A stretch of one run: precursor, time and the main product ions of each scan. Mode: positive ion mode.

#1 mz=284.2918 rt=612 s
```
55.072;1
95.099;2
111.114;1
116.103;2
125.101;2
133.998;1
210.218;1
239.148;1
242.066;1
249.948;2
254.249;1
265.991;1
266.285;2
267.286;2
268.271;2
282.276;2
284.294;100
```

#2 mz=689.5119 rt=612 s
```
145.022;4
173.135;5
262.251;4
265.958;4
291.230;5
351.178;5
401.986;5
424.271;5
488.870;4
550.235;5
554.459;4
623.498;4
631.371;5
669.540;5
686.438;6
686.495;4
686.565;5
686.669;4
687.144;5
687.380;8
687.583;8
689.517;100
```

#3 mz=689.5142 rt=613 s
```
120.079;6
201.130;6
205.146;5
227.955;6
259.134;6
293.915;5
355.213;7
414.759;5
416.338;5
423.221;6
444.886;6
498.923;5
505.381;6
574.480;7
603.442;5
619.409;5
620.429;5
656.363;5
685.566;6
687.438;6
687.556;9
689.515;100
```

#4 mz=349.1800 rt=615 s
```
147.075;6
149.093;7
151.095;6
198.976;6
318.194;7
331.183;6
347.128;13
347.168;11
347.294;6
349.180;100
```

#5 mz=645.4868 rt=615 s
```
160.046;7
162.133;8
185.115;7
226.958;7
264.259;6
359.302;7
360.307;7
372.164;7
373.282;6
402.280;8
442.081;8
461.268;6
484.780;7
526.397;6
569.466;6
580.394;7
641.412;6
642.542;8
643.367;10
643.448;6
643.568;10
645.490;100
```

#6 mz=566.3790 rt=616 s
```
226.949;7
288.083;100
289.085;12
294.937;4
362.924;12
430.914;6
566.381;98
```

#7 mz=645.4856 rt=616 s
```
134.101;6
173.135;4
212.013;4
226.947;9
238.900;4
245.911;4
260.169;4
266.175;5
277.187;4
293.148;4
343.262;5
435.373;4
439.161;4
442.859;10
589.845;4
600.864;4
641.582;4
642.414;9
642.934;4
643.299;7
643.370;6
645.487;100
```

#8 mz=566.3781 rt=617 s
```
226.947;8
288.083;75
289.084;12
294.939;3
326.265;3
362.925;11
430.912;4
435.292;2
563.485;3
563.556;2
566.381;100
```

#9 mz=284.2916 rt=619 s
```
109.103;5
139.996;4
156.152;4
158.963;4
173.135;3
186.831;3
187.166;3
201.048;4
219.973;4
221.226;4
226.257;5
226.958;9
234.142;4
239.152;4
242.070;5
249.165;4
264.059;3
267.154;4
282.198;4
282.231;3
282.275;3
284.294;100
```

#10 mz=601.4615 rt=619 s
```
105.068;6
158.958;7
226.951;17
247.205;8
282.807;6
298.224;7
303.839;8
333.957;7
341.245;6
368.323;8
380.248;6
430.902;12
431.914;7
466.215;6
539.738;7
542.284;7
585.484;7
592.392;8
598.336;7
598.404;14
599.444;6
601.465;100
```

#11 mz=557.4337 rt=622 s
```
96.088;7
151.146;11
152.146;8
158.960;7
208.941;7
226.946;9
254.137;7
288.921;11
302.130;7
352.910;9
357.140;8
391.133;7
422.873;7
423.864;7
467.384;7
480.539;8
481.261;7
521.472;7
553.502;8
554.600;11
555.375;16
557.437;100
```

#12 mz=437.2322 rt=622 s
```
105.070;8
123.114;8
142.936;9
149.027;9
179.064;8
184.887;24
227.288;8
245.106;8
267.173;8
287.144;9
299.114;13
320.862;18
360.186;9
370.170;8
371.162;16
408.375;9
425.743;11
434.216;12
435.213;8
435.331;10
435.392;10
437.236;100
```

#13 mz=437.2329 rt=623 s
```
144.136;9
155.953;9
211.171;9
233.110;9
252.868;15
301.179;8
305.273;8
320.873;10
348.296;9
381.214;9
434.286;5
434.336;9
434.987;9
435.166;10
435.230;8
437.232;100
```

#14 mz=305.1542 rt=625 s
```
303.113;8
305.157;100
```

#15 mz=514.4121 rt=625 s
```
136.026;13
155.142;19
173.088;16
226.951;26
232.133;18
244.014;16
285.249;14
293.213;13
294.934;15
308.884;22
329.177;16
347.254;14
379.310;13
447.279;17
472.372;13
474.915;15
475.472;20
508.044;14
511.348;21
511.456;20
512.370;17
514.414;100
```

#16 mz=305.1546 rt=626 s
```
130.981;6
231.076;5
302.284;4
303.109;14
305.157;100
```

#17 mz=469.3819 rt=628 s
```
129.989;19
182.191;9
187.056;12
196.973;9
200.950;9
214.245;8
242.278;10
265.968;15
266.965;9
267.072;9
301.138;8
395.178;10
400.299;9
424.446;9
430.384;11
450.478;10
466.326;11
466.531;69
467.237;15
467.341;20
467.539;50
469.384;100
```

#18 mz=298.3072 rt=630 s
```
103.042;11
135.127;8
158.961;7
164.149;6
177.118;8
184.888;9
188.989;5
214.175;6
221.131;6
228.966;8
247.239;7
248.242;5
252.870;6
258.267;6
265.267;8
277.298;6
283.166;6
298.310;100
```

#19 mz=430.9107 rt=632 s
```
133.087;6
158.018;6
158.961;19
226.755;5
226.949;100
227.952;12
228.958;7
238.966;7
243.194;6
265.961;6
292.954;6
293.203;6
294.940;11
297.328;6
309.139;6
311.302;6
362.199;10
362.928;9
388.350;7
429.180;7
429.249;6
429.317;25
```

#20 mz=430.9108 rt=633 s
```
158.961;11
177.101;6
226.950;100
227.958;10
252.885;6
272.085;7
293.298;6
311.291;6
324.204;6
360.280;6
360.359;6
361.365;6
364.950;8
365.105;9
393.301;6
398.759;7
415.245;7
428.271;6
428.305;8
429.171;12
429.199;6
429.310;15
```

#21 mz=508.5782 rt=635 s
```
127.141;2
170.963;2
226.949;2
242.300;2
253.877;2
256.296;3
268.955;2
270.307;2
285.759;2
337.220;2
373.701;2
420.300;5
422.304;2
437.231;2
438.226;2
438.773;2
441.290;6
442.296;2
442.354;2
506.322;2
506.468;2
508.580;100
```

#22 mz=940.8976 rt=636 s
```
158.960;9
163.069;4
226.950;26
265.960;9
268.965;5
362.925;7
365.855;5
371.174;5
385.302;5
470.923;5
508.500;5
520.601;5
522.595;100
523.598;52
524.603;7
526.648;5
541.838;5
783.784;5
812.858;5
820.092;5
909.587;5
937.970;5
```

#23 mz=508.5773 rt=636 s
```
126.062;2
156.175;1
226.953;1
240.267;2
265.965;2
270.312;1
306.896;2
374.887;2
419.231;1
421.945;1
439.262;1
439.391;1
441.300;8
442.297;2
500.343;1
505.843;1
506.277;2
506.422;1
506.477;1
506.568;2
506.651;2
508.581;100
```

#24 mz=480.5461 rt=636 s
```
147.044;3
196.907;3
209.045;3
226.950;3
254.281;4
256.307;3
283.342;3
286.066;3
289.226;3
331.137;3
340.984;3
342.324;3
427.162;3
441.292;12
442.304;5
443.304;3
451.244;3
459.189;3
464.533;4
478.273;3
478.774;3
480.549;100
```

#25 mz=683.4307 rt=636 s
```
121.067;9
123.094;8
216.925;8
289.185;8
293.165;8
299.831;9
306.123;8
310.838;8
346.772;9
391.205;8
413.788;8
442.723;8
573.368;9
613.346;10
621.368;8
636.361;9
666.601;12
667.599;8
680.514;13
681.417;10
681.607;15
683.435;100
```

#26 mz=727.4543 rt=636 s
```
94.008;8
158.960;8
226.944;14
231.094;8
252.876;18
314.898;10
319.044;8
320.870;16
368.908;8
394.768;8
486.329;8
584.868;12
592.807;8
593.438;8
595.501;8
659.432;8
660.823;9
690.523;8
724.592;9
725.411;13
725.502;14
727.461;100
```

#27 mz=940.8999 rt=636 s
```
152.075;4
158.958;4
216.925;4
226.950;12
257.100;4
264.140;4
265.963;6
362.920;7
423.099;4
430.896;5
469.929;5
472.909;4
489.512;4
508.568;4
522.597;100
523.531;6
523.601;46
524.598;12
526.401;4
536.856;4
613.854;4
868.758;4
```

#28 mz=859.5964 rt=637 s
```
158.959;5
195.176;5
226.950;7
229.150;6
288.921;5
292.958;5
294.944;5
350.339;5
388.831;5
430.922;5
441.296;100
442.302;23
442.380;5
453.170;5
575.290;5
591.021;6
593.468;5
604.285;5
642.476;5
647.830;5
655.451;5
857.512;7
```

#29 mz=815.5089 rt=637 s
```
226.953;18
228.948;8
270.974;11
284.288;9
362.930;10
402.693;10
542.961;8
561.360;8
571.478;8
683.636;8
698.527;8
744.212;8
744.434;8
744.639;11
745.653;12
749.547;9
751.571;8
752.002;9
767.142;9
795.525;8
813.421;8
815.513;100
```

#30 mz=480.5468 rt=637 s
```
184.888;2
223.139;2
226.942;2
230.249;2
242.282;2
254.278;2
284.291;2
298.161;2
311.133;2
316.156;2
338.387;2
409.760;2
411.220;2
415.262;2
441.295;30
442.296;9
452.483;4
454.967;2
478.243;2
478.438;2
478.887;3
480.548;100
```

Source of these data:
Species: Cyanobacteria
Mass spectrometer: maXis
Preparation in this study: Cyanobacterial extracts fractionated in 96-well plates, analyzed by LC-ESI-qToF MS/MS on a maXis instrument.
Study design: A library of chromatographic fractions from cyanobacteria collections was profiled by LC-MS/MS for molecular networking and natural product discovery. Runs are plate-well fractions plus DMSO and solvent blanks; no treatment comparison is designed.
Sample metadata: method: LC-ESI-qToF MS/MS, maXis
Dataset: Cyanobacteria
